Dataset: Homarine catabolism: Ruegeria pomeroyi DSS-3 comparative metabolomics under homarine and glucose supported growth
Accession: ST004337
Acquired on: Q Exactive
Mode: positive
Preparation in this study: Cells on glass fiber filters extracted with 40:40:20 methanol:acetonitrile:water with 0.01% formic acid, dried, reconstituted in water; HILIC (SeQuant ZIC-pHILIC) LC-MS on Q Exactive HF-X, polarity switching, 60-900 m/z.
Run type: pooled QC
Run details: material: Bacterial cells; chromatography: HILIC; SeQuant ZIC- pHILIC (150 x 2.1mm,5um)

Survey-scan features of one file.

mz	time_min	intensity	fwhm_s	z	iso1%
99.092	10.42	2.1e4	8	-	-
139.087	10.42	2.0e4	17	-	-
129.102	10.42	1.8e4	9	-	-
100.087	10.42	1.7e4	18	-	-
144.077	10.42	1.4e4	8	-	-
205.068	10.43	2.6e4	15	-	-
139.050	10.43	2.2e4	32	-	-
186.185	10.43	1.4e4	82	-	-
218.936	10.45	3.8e4	84	-	-
254.088	10.45	2.6e4	14	-	-
278.211	10.45	1.3e4	39	-	-
276.070	10.46	5.0e4	13	-	-
60.067	10.46	1.9e4	7	-	-
227.053	10.46	1.5e4	7	-	-
396.916	10.48	5.7e4	87	-	-
111.039	10.48	1.5e4	14	-	-
412.890	10.48	1.4e4	32	-	-
103.132	10.50	2.7e4	24	-	-
144.927	10.50	2.6e4	50	-	-
179.126	10.50	1.9e4	75	-	-
180.102	10.50	1.4e4	38	-	-
105.043	10.51	6.0e4	87	-	-
122.027	10.51	2.5e4	83	-	-
146.081	10.51	1.6e4	36	-	-
368.883	10.51	1.5e4	49	-	-
473.897	10.53	1.8e4	24	-	-
261.058	10.55	2.1e4	14	-	-
104.037	10.55	1.9e4	91	-	-
233.063	10.56	3.3e4	19	-	-
462.147	10.58	1.3e4	28	-	-
162.112	10.59	1.3e4	8	-	-
356.880	10.61	4.9e4	94	-	-
316.188	10.63	9.0e4	83	-	-
130.086	10.63	4.2e4	19	-	-
478.865	10.63	3.7e4	91	1	32
105.070	10.63	1.6e4	13	-	-
162.128	10.63	1.3e4	8	-	-
176.103	10.63	1.3e4	19	-	-
474.894	10.64	4.8e4	85	1	35
107.967	10.64	1.5e4	47	-	-
